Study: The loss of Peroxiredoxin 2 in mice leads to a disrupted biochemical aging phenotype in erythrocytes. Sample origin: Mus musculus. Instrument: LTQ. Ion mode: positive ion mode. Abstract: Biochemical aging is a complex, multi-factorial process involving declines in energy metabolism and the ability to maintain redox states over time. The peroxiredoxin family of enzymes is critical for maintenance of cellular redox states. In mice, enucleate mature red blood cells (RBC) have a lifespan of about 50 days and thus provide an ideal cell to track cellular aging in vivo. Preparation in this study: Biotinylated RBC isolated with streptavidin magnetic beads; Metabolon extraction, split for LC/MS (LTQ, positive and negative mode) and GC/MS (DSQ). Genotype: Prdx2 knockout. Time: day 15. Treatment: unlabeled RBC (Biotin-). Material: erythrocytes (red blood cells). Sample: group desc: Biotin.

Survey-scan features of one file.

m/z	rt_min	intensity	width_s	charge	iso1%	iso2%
321.3	3.66	1.3e4	2	-	-	-
388.7	3.66	1.0e4	4	-	-	-
124.1	3.68	7.0e4	38	-	-	-
215.1	3.68	2.4e4	37	-	-	-
170.1	3.68	2.3e4	74	-	-	-
140.2	3.68	1.2e4	6	-	-	-
146.2	3.69	1.4e4	39	-	-	-
360.0	3.70	1.5e4	2	1	35	-
401.3	3.71	4.7e4	2	1	29	-
176.1	3.71	2.5e4	38	-	-	-
319.0	3.71	2.5e4	2	-	-	-
393.0	3.71	1.7e4	3	-	-	-
375.2	3.71	7.4e3	6	-	-	-
399.5	3.72	9.3e3	4	-	-	-
408.4	3.72	3.2e4	3	-	-	-
439.1	3.72	8.1e3	5	-	-	-
329.6	3.74	2.3e4	7	-	-	-
160.2	3.75	2.1e4	19	-	-	-
121.1	3.75	1.6e4	14	-	-	-
284.1	3.75	1.5e4	3	-	-	-
253.1	3.75	8.9e3	13	-	-	-
143.2	3.75	2.9e4	12	-	-	-
240.1	3.77	3.8e4	3	-	-	-
423.2	3.77	3.7e4	3	1	18	-
410.2	3.77	1.9e4	4	-	-	-
262.1	3.77	1.3e4	4	-	-	-
359.2	3.77	1.1e4	3	-	-	-
423.9	3.77	9.7e3	4	-	-	-
358.1	3.77	8.5e3	2	-	-	-
535.9	3.77	7.6e3	2	-	-	-
321.2	3.77	4.6e4	2	1	27	-
430.3	3.77	3.5e4	2	-	-	-
411.1	3.77	3.3e4	8	-	-	-
433.3	3.77	7.6e3	6	-	-	-
411.7	3.78	5.0e4	8	1	24	11
315.3	3.78	1.6e4	3	-	-	-
329.1	3.78	1.5e4	11	-	-	-
128.2	3.79	1.2e4	9	-	-	-
101.1	3.80	5.1e4	2	-	-	-
163.1	3.80	3.4e4	38	-	-	-
118.2	3.80	1.5e4	27	-	-	-
339.0	3.80	8.4e3	8	-	-	-
375.2	3.80	7.6e3	3	-	-	-
378.0	3.81	3.5e4	2	1	31	9
377.1	3.81	3.0e4	2	-	-	-
383.3	3.81	1.9e4	6	-	-	-
376.2	3.81	1.8e4	2	-	-	-
361.2	3.81	1.3e4	2	-	-	-
360.2	3.81	9.8e3	2	-	-	-
362.2	3.81	8.2e3	2	-	-	-
259.1	3.82	3.6e4	2	-	-	-
319.0	3.82	2.6e4	2	-	-	-
320.1	3.82	1.1e4	2	-	-	-
445.2	3.82	4.0e4	2	1	39	11
436.7	3.82	9.7e3	2	-	-	-
452.4	3.83	2.6e4	2	1	47	-
443.7	3.84	1.0e4	3	-	-	-
454.9	3.84	9.7e3	3	-	-	-
260.1	3.84	1.4e4	6	-	-	-
458.2	3.84	8.2e3	4	-	-	-
410.6	3.86	2.2e4	5	-	-	-
297.0	3.86	1.0e4	3	-	-	-
345.4	3.86	8.2e3	3	-	-	-
263.3	3.87	1.1e4	4	-	-	-
467.3	3.87	4.6e4	2	1	24	-
458.9	3.87	9.3e3	3	1	36	-
474.3	3.88	3.0e4	2	1	14	-
228.1	3.88	2.4e4	4	-	-	-
409.5	3.88	1.3e4	5	-	-	-
465.6	3.88	8.3e3	2	-	-	-
810.9	3.89	1.6e4	23	-	-	-
425.4	3.89	7.9e3	4	-	-	-
434.2	3.90	8.2e3	9	-	-	-
427.1	3.90	8.1e3	4	-	-	-
412.2	3.91	2.2e4	4	-	-	-
189.1	3.92	3.1e4	3	-	-	-
492.0	3.92	9.6e3	2	-	-	-
489.3	3.92	4.2e4	2	-	-	-
211.1	3.92	4.0e4	2	-	-	-
242.1	3.92	3.1e4	3	-	-	-
480.8	3.92	1.0e4	2	1	43	22
312.2	3.92	1.0e4	14	-	-	-
100.2	3.93	2.8e4	71	-	-	-
496.3	3.93	2.8e4	2	-	-	-
489.9	3.93	1.4e4	3	-	-	-
244.2	3.94	1.9e4	3	-	-	-
310.1	3.94	1.8e4	3	-	-	-
303.2	3.94	1.9e4	2	-	-	-
138.2	3.94	1.4e4	43	-	-	-
346.1	3.94	1.2e4	10	-	-	-
317.1	3.94	8.8e3	3	-	-	-
403.4	3.94	7.6e3	6	-	-	-
410.2	3.95	2.7e4	11	-	-	-
319.0	3.95	2.3e4	3	-	-	-
302.1	3.95	2.1e4	3	-	-	-
319.9	3.95	2.0e4	2	-	-	-
320.9	3.95	1.7e4	2	-	-	-
409.2	3.95	1.5e4	8	-	-	-
318.1	3.95	1.4e4	3	-	-	-
308.2	3.95	9.8e3	8	-	-	-
388.1	3.95	8.0e3	7	-	-	-
172.3	3.96	4.4e4	69	-	-	-
222.0	3.96	2.9e4	4	-	-	-
227.1	3.96	2.9e4	5	-	-	-
301.1	3.96	1.6e4	18	-	-	-
132.2	3.96	1.3e4	84	-	-	-
416.2	3.96	9.1e3	3	-	-	-
393.3	3.96	8.3e3	2	-	-	-
511.4	3.96	4.5e4	2	-	-	-
116.2	3.96	1.3e4	39	-	-	-
221.1	3.97	1.6e4	7	-	-	-
502.7	3.97	1.1e4	1	1	50	-
471.1	3.98	6.3e4	2	1	30	5
518.3	3.98	3.3e4	2	-	-	-
238.1	3.98	1.2e4	4	-	-	-
366.0	3.98	9.6e3	3	-	-	-
367.2	3.98	8.5e3	3	-	-	-
191.1	3.99	2.5e4	36	-	-	-
125.2	3.99	9.3e3	33	-	-	-
334.1	3.99	8.5e3	4	-	-	-
377.2	3.99	8.2e3	4	-	-	-
461.5	3.99	7.7e3	2	-	-	-
113.2	3.99	7.5e3	3	-	-	-
333.1	4.00	1.2e4	5	-	-	-
562.0	4.00	8.6e3	2	-	-	-
524.8	4.01	1.2e4	1	-	-	-
536.1	4.01	1.1e4	2	-	-	-
520.1	4.01	8.0e3	7	-	-	-
540.4	4.01	3.0e4	2	1	20	-
533.3	4.01	2.8e4	2	-	-	-
412.8	4.02	1.4e4	6	-	-	-
475.5	4.03	8.6e3	5	-	-	-
439.2	4.03	7.6e3	6	1	41	-
410.7	4.04	3.2e4	2	-	-	-
496.0	4.04	9.7e3	2	-	-	-
555.4	4.05	4.4e4	2	-	-	-
557.7	4.05	9.8e3	2	-	-	-
321.2	4.05	9.6e3	3	-	-	-
312.2	4.06	3.7e4	2	-	-	-
562.3	4.06	3.4e4	2	-	-	-
810.6	4.06	1.9e4	3	-	-	-
411.7	4.06	4.8e4	7	-	-	-
408.7	4.06	1.4e4	2	-	-	-
650.2	4.06	8.9e3	2	1	48	17
254.1	4.07	2.6e4	3	-	-	-
268.1	4.07	1.9e4	3	-	-	-
336.3	4.07	1.3e4	4	-	-	-
406.2	4.07	9.2e3	3	-	-	-
478.2	4.08	4.3e4	2	1	20	-
577.4	4.08	4.2e4	2	1	18	-
584.4	4.08	2.1e4	2	1	47	-
578.0	4.08	1.6e4	4	-	-	-
579.8	4.08	1.2e4	1	-	-	-
568.5	4.08	8.0e3	2	-	-	-
584.9	4.09	2.1e4	3	-	-	-
584.1	4.09	1.2e4	4	-	-	-
318.4	4.09	1.0e4	3	-	-	-
499.2	4.09	7.7e3	2	-	-	-
141.2	4.10	1.7e4	45	-	-	-
360.2	4.10	7.7e3	3	-	-	-
388.8	4.10	7.6e3	3	-	-	-
356.1	4.11	4.7e4	2	1	26	21
332.2	4.11	1.5e4	2	-	-	-
453.9	4.11	1.9e4	13	-	-	-
600.0	4.11	1.5e4	2	-	-	-
411.1	4.12	4.5e4	16	-	-	-
599.4	4.12	2.7e4	2	-	-	-
607.1	4.12	1.3e4	2	-	-	-
414.3	4.12	1.2e4	3	-	-	-
328.2	4.12	1.0e4	10	-	-	-
606.3	4.12	9.9e3	3	-	-	-
598.1	4.12	9.4e3	3	-	-	-
409.7	4.13	1.8e4	3	-	-	-
408.3	4.13	1.2e4	3	-	-	-
320.0	4.13	8.5e3	7	-	-	-
270.1	4.13	3.7e4	2	-	-	-
148.3	4.13	2.9e4	56	-	-	-
292.1	4.13	1.2e4	4	-	-	-
425.3	4.13	9.9e3	2	-	-	-
418.3	4.14	2.3e4	16	-	-	-
216.1	4.14	2.3e4	6	-	-	-
369.3	4.14	1.3e4	8	-	-	-
445.2	4.14	7.9e3	2	-	-	-
502.0	4.14	7.6e3	3	-	-	-
411.8	4.15	3.9e4	3	1	37	-
335.2	4.15	1.1e4	3	-	-	-
628.4	4.15	9.0e3	2	-	-	-
304.0	4.16	1.9e4	4	-	-	-
347.2	4.16	1.8e4	2	1	35	-
368.2	4.16	1.2e4	3	-	-	-
388.3	4.16	8.6e3	3	-	-	-
218.1	4.18	4.0e4	3	-	-	-
643.4	4.18	3.8e4	1	1	16	-
255.0	4.18	3.7e4	3	-	-	-
326.2	4.18	1.7e4	5	-	-	-
634.7	4.18	1.3e4	3	-	-	-
434.9	4.18	9.4e3	2	-	-	-
404.4	4.18	7.7e3	9	-	-	-
194.3	4.18	5.4e4	6	-	-	-
226.2	4.18	2.5e4	2	-	-	-
253.2	4.18	2.2e4	3	-	-	-
650.4	4.18	1.9e4	3	-	-	-
405.3	4.18	1.3e4	3	-	-	-
122.2	4.18	9.1e3	4	-	-	-
409.2	4.19	1.8e4	5	-	-	-
315.2	4.19	1.8e4	2	-	-	-
389.0	4.19	1.5e4	2	-	-	-
339.2	4.19	9.8e3	2	-	-	-
310.1	4.19	9.4e3	6	-	-	-
345.2	4.19	9.2e3	10	-	-	-
390.0	4.20	4.7e4	2	-	-	-
387.9	4.20	7.9e3	4	-	-	-
665.3	4.20	2.0e4	2	1	59	24
296.1	4.20	1.4e4	6	-	-	-
445.5	4.20	9.3e3	2	-	-	-
593.0	4.21	4.0e4	1	1	27	-
373.1	4.21	2.0e4	2	-	-	-
392.2	4.21	1.8e4	3	-	-	-
353.2	4.21	1.1e4	2	-	-	-
374.1	4.21	1.0e4	2	-	-	-
476.4	4.21	9.1e3	2	-	-	-
671.3	4.22	6.0e4	3	-	-	-
670.2	4.22	2.7e4	2	-	-	-
393.3	4.22	1.1e4	15	-	-	-
428.1	4.22	1.1e4	2	-	-	-
375.2	4.22	1.0e4	2	-	-	-
416.4	4.22	8.9e3	5	-	-	-
410.8	4.22	3.5e4	10	-	-	-
412.2	4.22	1.8e4	4	-	-	-
673.2	4.22	9.4e3	2	-	-	-
444.1	4.22	8.2e3	3	-	-	-
688.1	4.23	1.1e4	5	-	-	-
405.3	4.23	1.0e4	2	-	-	-
466.1	4.23	9.3e3	2	-	-	-
433.2	4.24	5.1e4	2	1	24	-
408.5	4.24	1.6e4	12	-	-	-
469.1	4.24	7.4e3	2	-	-	-
464.4	4.25	8.0e3	3	-	-	-
409.6	4.26	1.5e4	2	-	-	-
425.8	4.26	2.2e4	4	-	-	-
264.1	4.26	1.7e4	3	-	-	-
709.6	4.26	1.7e4	2	1	25	-
233.3	4.26	1.6e4	4	-	-	-
479.3	4.26	1.1e4	1	1	41	-
483.9	4.26	9.3e3	2	-	-	-
701.1	4.26	8.6e3	3	1	26	-
174.2	4.27	4.1e4	75	-	-	-
521.1	4.27	8.2e3	2	-	-	-
810.7	4.28	1.8e4	4	-	-	-
410.2	4.28	1.7e4	7	-	-	-
389.3	4.28	1.6e4	2	-	-	-
453.4	4.28	1.1e4	9	-	-	-
946.1	4.28	7.9e3	6	1	85	-
157.2	4.28	4.0e4	53	-	-	-
390.2	4.28	2.9e4	3	-	-	-
226.1	4.28	2.1e4	3	-	-	-
355.1	4.28	1.8e4	3	-	-	-
731.5	4.28	1.6e4	2	-	-	-
372.2	4.28	9.5e3	3	-	-	-
356.2	4.28	8.9e3	6	-	-	-
377.3	4.28	8.7e3	3	-	-	-
373.2	4.28	8.3e3	3	-	-	-
302.2	4.30	4.5e4	2	1	34	24
294.1	4.30	1.3e4	7	-	-	-
376.2	4.30	7.7e3	5	-	-	-
508.3	4.31	2.1e4	3	1	44	-
375.2	4.31	1.5e4	3	-	-	-
334.3	4.31	8.2e3	14	-	-	-
753.7	4.31	1.4e4	3	-	-	-
454.2	4.31	1.4e4	5	-	-	-
513.1	4.31	1.2e4	1	1	27	-
277.1	4.31	1.1e4	11	-	-	-
347.2	4.32	9.4e3	6	-	-	-
408.1	4.32	9.2e3	5	-	-	-
367.1	4.33	1.4e4	5	-	-	-
422.2	4.33	1.2e4	3	-	-	-
527.8	4.33	9.4e3	3	-	-	-
523.1	4.33	4.0e4	2	1	21	-
117.2	4.33	1.6e4	10	-	-	-
517.4	4.33	1.1e4	2	-	-	-
369.3	4.33	1.1e4	9	-	-	-
314.2	4.34	4.9e4	2	-	-	-
387.5	4.34	7.9e3	6	-	-	-
445.2	4.34	7.9e3	4	-	-	-
411.8	4.35	5.3e4	9	-	-	-
362.0	4.35	1.6e4	3	1	33	-
319.1	4.35	8.7e3	8	-	-	-
353.2	4.35	8.6e3	5	-	-	-
537.8	4.35	3.1e4	3	-	-	-
542.4	4.35	1.3e4	2	1	24	-
526.3	4.35	1.2e4	4	-	-	-
539.3	4.35	1.2e4	2	1	43	-
805.4	4.35	1.1e4	4	-	-	-
251.1	4.36	2.3e4	35	-	-	-
448.2	4.36	1.8e4	6	-	-	-
530.0	4.36	1.3e4	3	-	-	-
530.3	4.37	9.8e3	5	-	-	-
554.1	4.37	8.8e3	3	-	-	-
449.2	4.37	8.7e3	3	-	-	-
370.3	4.37	7.5e3	6	-	-	-
552.5	4.38	5.1e4	2	1	24	-
411.4	4.38	5.1e4	12	-	-	-
546.8	4.38	1.4e4	2	1	37	29
551.6	4.38	8.1e3	3	-	-	-
557.1	4.38	1.9e4	2	-	-	-
144.2	4.39	1.1e4	18	-	-	-
561.3	4.39	1.1e4	1	-	-	-
439.1	4.39	9.4e3	5	-	-	-
572.0	4.40	1.5e4	2	-	-	-
555.6	4.40	1.4e4	2	-	-	-
561.9	4.40	9.5e3	2	-	-	-
664.2	4.40	7.6e3	3	1	57	-
618.3	4.40	1.2e4	2	1	54	-
584.0	4.40	1.1e4	2	-	-	-
341.2	4.40	8.7e3	6	-	-	-
411.2	4.41	4.4e4	4	-	-	-
454.0	4.41	2.9e4	6	-	-	-
575.8	4.41	1.6e4	1	-	-	-
570.3	4.41	1.1e4	2	-	-	-
581.7	4.42	4.1e4	2	-	-	-
382.2	4.42	3.6e4	3	-	-	-
387.3	4.42	2.4e4	7	-	-	-
388.2	4.42	1.5e4	4	-	-	-
586.3	4.42	1.3e4	1	1	54	-
348.1	4.42	9.1e3	6	-	-	-
381.5	4.42	8.5e3	3	-	-	-
338.2	4.43	2.6e4	4	-	-	-
281.1	4.43	2.0e4	4	-	-	-
347.2	4.43	1.1e4	2	-	-	-
365.2	4.43	8.9e3	2	-	-	-
351.2	4.43	7.5e3	9	-	-	-
596.5	4.43	5.1e4	3	-	-	-
601.2	4.43	1.4e4	2	-	-	-
590.7	4.43	1.3e4	3	-	-	-
128.3	4.43	1.2e4	21	-	-	-
231.0	4.44	4.4e4	3	-	-	-
346.2	4.44	1.2e4	14	-	-	-
597.1	4.44	1.0e4	3	-	-	-
328.0	4.44	1.0e4	4	-	-	-
593.9	4.44	7.7e3	3	-	-	-
611.1	4.45	3.7e4	2	1	34	-
155.1	4.45	2.9e4	89	-	-	-
284.1	4.45	1.7e4	17	-	-	-
465.1	4.45	1.7e4	2	-	-	-
615.7	4.45	1.4e4	2	-	-	-
613.3	4.45	1.3e4	3	-	-	-
466.1	4.45	1.1e4	2	-	-	-
605.4	4.45	1.0e4	3	-	-	-
599.8	4.45	1.0e4	2	-	-	-
431.3	4.45	2.3e4	2	1	34	-
604.2	4.45	9.4e3	3	-	-	-
610.1	4.45	7.4e3	3	-	-	-
426.2	4.46	5.5e4	2	-	-	-
454.3	4.46	1.9e4	3	-	-	-
504.0	4.46	1.9e4	2	-	-	-
620.1	4.46	1.7e4	1	1	32	-
626.0	4.47	3.5e4	2	-	-	-
408.9	4.47	2.5e4	6	-	-	-
412.5	4.47	1.8e4	7	-	-	-
456.2	4.47	1.3e4	4	-	-	-
627.4	4.47	1.3e4	2	-	-	-
349.2	4.47	8.3e3	3	-	-	-
534.2	4.47	7.5e3	4	-	-	-
358.2	4.48	1.5e4	2	-	-	-
305.3	4.48	1.1e4	7	-	-	-
630.1	4.48	1.0e4	2	-	-	-
810.4	4.48	1.4e4	6	-	-	-
634.8	4.48	1.0e4	3	-	-	-
366.4	4.48	1.0e4	5	-	-	-
416.6	4.48	8.4e3	3	-	-	-
220.0	4.49	3.9e4	2	-	-	-
645.3	4.49	1.4e4	2	-	-	-
655.1	4.50	3.8e4	2	-	-	-
192.1	4.50	2.5e4	11	-	-	-
538.5	4.50	9.9e3	2	-	-	-
341.7	4.50	8.2e3	3	-	-	-
230.1	4.50	3.0e4	3	-	-	-
410.3	4.50	2.8e4	17	-	-	-
403.3	4.50	1.9e4	2	-	-	-
404.2	4.50	1.5e4	3	-	-	-
344.1	4.50	1.1e4	3	-	-	-
406.3	4.50	9.1e3	4	-	-	-
495.9	4.50	7.8e3	2	-	-	-
111.0	4.50	7.4e3	2	-	-	-
420.2	4.51	4.2e4	2	1	30	-
669.9	4.51	4.1e4	2	-	-	-
425.3	4.51	3.6e4	2	-	-	-
506.5	4.51	1.3e4	2	-	-	-
664.1	4.51	1.3e4	2	1	35	-
671.3	4.51	1.3e4	1	1	37	-
520.2	4.51	7.7e3	6	-	-	-
503.5	4.52	1.4e4	2	-	-	-
498.2	4.52	9.1e3	3	-	-	-
926.5	4.52	4.3e4	1	-	-	-
512.1	4.52	3.0e4	2	1	31	-
517.9	4.52	2.5e4	2	-	-	-
504.1	4.52	2.1e4	2	1	36	17
409.3	4.52	1.8e4	7	-	-	-
484.1	4.52	1.7e4	2	-	-	-
537.2	4.52	1.0e4	3	-	-	-
